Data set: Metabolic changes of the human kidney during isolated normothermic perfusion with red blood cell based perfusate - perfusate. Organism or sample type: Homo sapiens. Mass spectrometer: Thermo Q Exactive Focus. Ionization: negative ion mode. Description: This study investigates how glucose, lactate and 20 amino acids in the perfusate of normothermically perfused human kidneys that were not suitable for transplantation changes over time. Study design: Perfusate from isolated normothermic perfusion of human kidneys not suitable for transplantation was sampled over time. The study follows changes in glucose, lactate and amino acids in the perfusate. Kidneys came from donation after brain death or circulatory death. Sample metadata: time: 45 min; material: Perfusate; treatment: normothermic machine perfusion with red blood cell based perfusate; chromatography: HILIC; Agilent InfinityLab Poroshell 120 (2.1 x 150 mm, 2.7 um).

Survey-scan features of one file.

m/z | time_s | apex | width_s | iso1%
143.915 | 1273 | 8.6e4 | 226 | -
96.977 | 1274 | 1.4e5 | 2 | -
188.965 | 1275 | 3.7e4 | 181 | -
76.970 | 1275 | 1.4e5 | 13 | -
238.870 | 1276 | 3.8e4 | 162 | -
96.977 | 1278 | 1.4e5 | 2 | -
96.977 | 1281 | 1.3e5 | 2 | -
96.977 | 1283 | 1.4e5 | 3 | -
370.060 | 1284 | 1.5e5 | 200 | -
140.986 | 1285 | 4.6e4 | 16 | -
96.977 | 1285 | 1.5e5 | 2 | -
308.060 | 1286 | 1.1e5 | 189 | -
96.977 | 1287 | 1.4e5 | 3 | -
234.872 | 1287 | 3.0e4 | 169 | -
96.977 | 1290 | 1.4e5 | 3 | -
98.967 | 1291 | 7.2e4 | 173 | -
96.977 | 1293 | 1.3e5 | 2 | -
96.977 | 1296 | 1.4e5 | 3 | -
96.977 | 1297 | 1.4e5 | 7 | -
140.986 | 1302 | 4.5e4 | 6 | -
205.159 | 1304 | 1.7e5 | 178 | -
322.055 | 1304 | 1.7e5 | 150 | -
96.977 | 1305 | 1.4e5 | 2 | -
76.970 | 1306 | 1.4e5 | 23 | -
96.977 | 1306 | 1.2e5 | 2 | -
96.977 | 1309 | 1.3e5 | 4 | -
468.029 | 1309 | 5.1e4 | 138 | -
96.977 | 1312 | 1.2e5 | 2 | -
174.956 | 1312 | 5.8e4 | 6 | -
96.977 | 1314 | 1.4e5 | 2 | -
140.986 | 1315 | 4.3e4 | 13 | -
174.956 | 1315 | 4.6e4 | 2 | -
174.955 | 1316 | 4.3e4 | 8 | -
174.956 | 1322 | 4.6e4 | 14 | -
76.970 | 1323 | 1.3e5 | 59 | -
87.045 | 1325 | 9.6e4 | 190 | -
324.052 | 1325 | 6.4e4 | 147 | -
198.954 | 1327 | 6.5e4 | 151 | -
215.074 | 1330 | 3.1e4 | 149 | -
339.199 | 1331 | 4.9e4 | 110 | -
96.977 | 1331 | 1.2e5 | 8 | -
206.163 | 1332 | 3.2e4 | 160 | -
140.986 | 1333 | 4.6e4 | 65 | -
215.138 | 1333 | 3.7e4 | 143 | -
96.977 | 1336 | 1.1e5 | 2 | -
123.989 | 1339 | 6.7e4 | 225 | -
276.931 | 1339 | 1.2e5 | 115 | -
336.898 | 1339 | 5.8e4 | 159 | -
169.834 | 1340 | 7.8e4 | 106 | -
164.091 | 1340 | 4.3e4 | 115 | -
96.977 | 1340 | 1.3e5 | 5 | -
159.075 | 1340 | 6.1e4 | 123 | -
176.983 | 1341 | 8.3e4 | 246 | -
123.022 | 1345 | 3.1e4 | 13 | -
96.977 | 1349 | 1.2e5 | 8 | -
111.020 | 1350 | 1.0e5 | 192 | -
85.999 | 1350 | 8.0e4 | 106 | -
118.005 | 1350 | 4.3e4 | 174 | -
118.927 | 1350 | 6.7e4 | 177 | -
116.010 | 1350 | 5.0e4 | 105 | -
83.033 | 1351 | 1.1e5 | 156 | -
81.046 | 1351 | 1.1e5 | 102 | -
167.836 | 1351 | 7.2e4 | 108 | -
123.022 | 1351 | 3.2e4 | 13 | -
201.122 | 1352 | 6.3e4 | 179 | -
194.856 | 1353 | 4.2e4 | 96 | -
196.853 | 1354 | 3.8e4 | 100 | -
270.088 | 1355 | 7.6e4 | 145 | -
137.072 | 1356 | 4.4e4 | 119 | -
258.921 | 1357 | 3.9e4 | 101 | -
96.977 | 1358 | 1.1e5 | 9 | -
213.963 | 1359 | 4.5e4 | 140 | -
214.071 | 1360 | 2.3e5 | 203 | -
194.093 | 1360 | 4.4e4 | 115 | -
214.047 | 1360 | 4.1e4 | 175 | -
141.067 | 1360 | 3.1e4 | 97 | -
132.900 | 1361 | 6.1e4 | 93 | -
235.120 | 1361 | 4.8e4 | 109 | -
135.895 | 1362 | 1.1e5 | 93 | -
172.088 | 1362 | 8.9e4 | 162 | -
160.954 | 1362 | 7.1e4 | 116 | -
257.939 | 1362 | 4.1e4 | 149 | -
134.080 | 1362 | 3.2e4 | 123 | -
163.008 | 1362 | 3.0e4 | 142 | -
136.891 | 1363 | 2.6e5 | 100 | -
132.868 | 1363 | 1.6e5 | 130 | -
96.986 | 1363 | 7.5e4 | 143 | -
199.170 | 1363 | 7.3e4 | 369 | -
178.963 | 1363 | 3.3e4 | 120 | -
171.831 | 1364 | 4.3e4 | 100 | -
293.176 | 1364 | 3.3e4 | 167 | -
161.072 | 1365 | 3.5e4 | 203 | -
101.061 | 1365 | 1.1e5 | 199 | -
189.140 | 1365 | 8.6e4 | 120 | -
325.184 | 1365 | 7.1e4 | 136 | -
119.061 | 1365 | 6.8e4 | 144 | -
339.927 | 1365 | 3.7e4 | 74 | -
84.009 | 1365 | 1.1e5 | 159 | -
213.186 | 1365 | 3.0e4 | 160 | -
241.217 | 1366 | 1.2e5 | 125 | -
96.977 | 1366 | 1.0e5 | 2 | -
134.973 | 1366 | 9.0e4 | 142 | -
214.135 | 1367 | 2.6e5 | 179 | -
248.973 | 1367 | 2.2e5 | 179 | -
227.201 | 1367 | 2.0e5 | 147 | -
221.104 | 1367 | 1.6e5 | 125 | 13
134.865 | 1367 | 9.3e4 | 121 | -
96.977 | 1368 | 1.1e5 | 2 | -
114.934 | 1368 | 1.1e5 | 172 | -
248.080 | 1368 | 4.8e4 | 2 | -
282.252 | 1368 | 3.2e4 | 113 | -
161.108 | 1368 | 8.8e4 | 140 | -
148.096 | 1368 | 8.7e4 | 126 | -
146.025 | 1368 | 5.6e4 | 152 | -
131.061 | 1368 | 3.6e4 | 117 | -
135.093 | 1370 | 1.0e5 | 109 | -
150.111 | 1371 | 3.1e4 | 91 | -
117.929 | 1371 | 2.7e5 | 243 | 9
243.899 | 1372 | 8.7e4 | 90 | -
404.014 | 1372 | 5.8e4 | 130 | -
371.055 | 1372 | 3.0e4 | 61 | -
298.913 | 1372 | 3.3e4 | 60 | -
180.078 | 1373 | 4.2e4 | 120 | -
210.088 | 1374 | 1.3e5 | 120 | -
269.248 | 1374 | 6.6e4 | 109 | 21
257.239 | 1374 | 3.8e4 | 125 | -
96.977 | 1374 | 9.7e4 | 2 | -
275.935 | 1374 | 3.7e4 | 70 | -
158.956 | 1375 | 7.2e4 | 135 | -
297.152 | 1375 | 3.3e4 | 81 | -
228.205 | 1375 | 3.3e4 | 116 | -
145.077 | 1375 | 1.0e5 | 156 | -
311.168 | 1375 | 7.8e4 | 137 | -
150.075 | 1375 | 3.3e4 | 123 | -
284.267 | 1376 | 2.4e5 | 115 | -
123.056 | 1376 | 2.1e5 | 138 | -
160.935 | 1376 | 4.0e4 | 66 | -
96.977 | 1377 | 1.0e5 | 5 | -
319.152 | 1377 | 3.9e4 | 103 | -
101.981 | 1377 | 3.3e4 | 52 | -
349.074 | 1377 | 1.9e5 | 133 | -
253.217 | 1377 | 1.1e5 | 125 | 23
357.937 | 1377 | 4.7e4 | 45 | -
126.905 | 1377 | 3.8e4 | 127 | -
333.131 | 1377 | 3.0e4 | 70 | -
161.913 | 1378 | 1.1e5 | 110 | -
316.890 | 1378 | 5.0e4 | 117 | -
209.129 | 1379 | 4.1e4 | 60 | -
136.863 | 1379 | 3.4e4 | 110 | -
206.942 | 1379 | 2.5e5 | 147 | -
281.248 | 1379 | 1.6e5 | 115 | -
151.051 | 1379 | 1.5e5 | 136 | -
183.097 | 1379 | 7.4e4 | 100 | -
217.854 | 1379 | 6.5e4 | 74 | -
175.124 | 1379 | 5.8e4 | 123 | -
146.966 | 1379 | 2.7e5 | 53 | -
129.092 | 1380 | 6.5e4 | 254 | -
192.078 | 1380 | 3.6e4 | 101 | -
245.895 | 1380 | 3.5e4 | 84 | -
96.977 | 1387 | 3.1e4 | 3 | -
96.977 | 1390 | 3.2e4 | 4 | -
96.977 | 1393 | 3.3e4 | 2 | -
96.977 | 1398 | 3.8e4 | 5 | -
96.977 | 1401 | 3.5e4 | 3 | -
324.052 | 1410 | 5.1e4 | 31 | -
322.055 | 1410 | 1.3e5 | 33 | -
133.066 | 1413 | 1.5e5 | 16 | -
357.937 | 1415 | 4.5e4 | 20 | 22
147.946 | 1415 | 3.6e4 | 18 | -
232.924 | 1415 | 8.6e4 | 2 | -
114.936 | 1415 | 6.5e4 | 12 | -
160.935 | 1415 | 6.3e4 | 17 | -
272.883 | 1415 | 6.0e4 | 18 | -
123.902 | 1415 | 5.3e4 | 18 | -
173.957 | 1415 | 5.1e4 | 13 | -
154.947 | 1415 | 5.0e4 | 8 | -
232.979 | 1415 | 3.3e4 | 2 | -
174.954 | 1415 | 3.1e4 | 39 | -
158.939 | 1416 | 4.7e4 | 17 | -
404.014 | 1416 | 1.6e5 | 16 | 23
118.927 | 1416 | 1.2e5 | 17 | -
218.852 | 1416 | 4.3e4 | 16 | -
221.874 | 1416 | 3.2e4 | 12 | -
114.934 | 1417 | 1.8e5 | 17 | -
217.854 | 1417 | 1.7e5 | 16 | -
294.831 | 1417 | 1.5e5 | 16 | 28
214.859 | 1417 | 8.2e4 | 16 | -
316.890 | 1417 | 4.5e4 | 17 | -
316.778 | 1417 | 4.1e4 | 11 | -
394.867 | 1417 | 3.6e4 | 16 | -
195.905 | 1424 | 9.2e4 | 20 | -
149.108 | 1425 | 1.7e5 | 39 | 10
151.040 | 1426 | 1.5e5 | 4 | 8
101.061 | 1426 | 7.2e4 | 20 | -
81.046 | 1426 | 6.1e4 | 28 | -
115.076 | 1426 | 4.7e4 | 16 | -
112.985 | 1426 | 4.3e4 | 22 | -
243.066 | 1426 | 3.5e4 | 4 | -
227.071 | 1426 | 3.2e4 | 4 | -
136.891 | 1426 | 2.6e5 | 15 | -
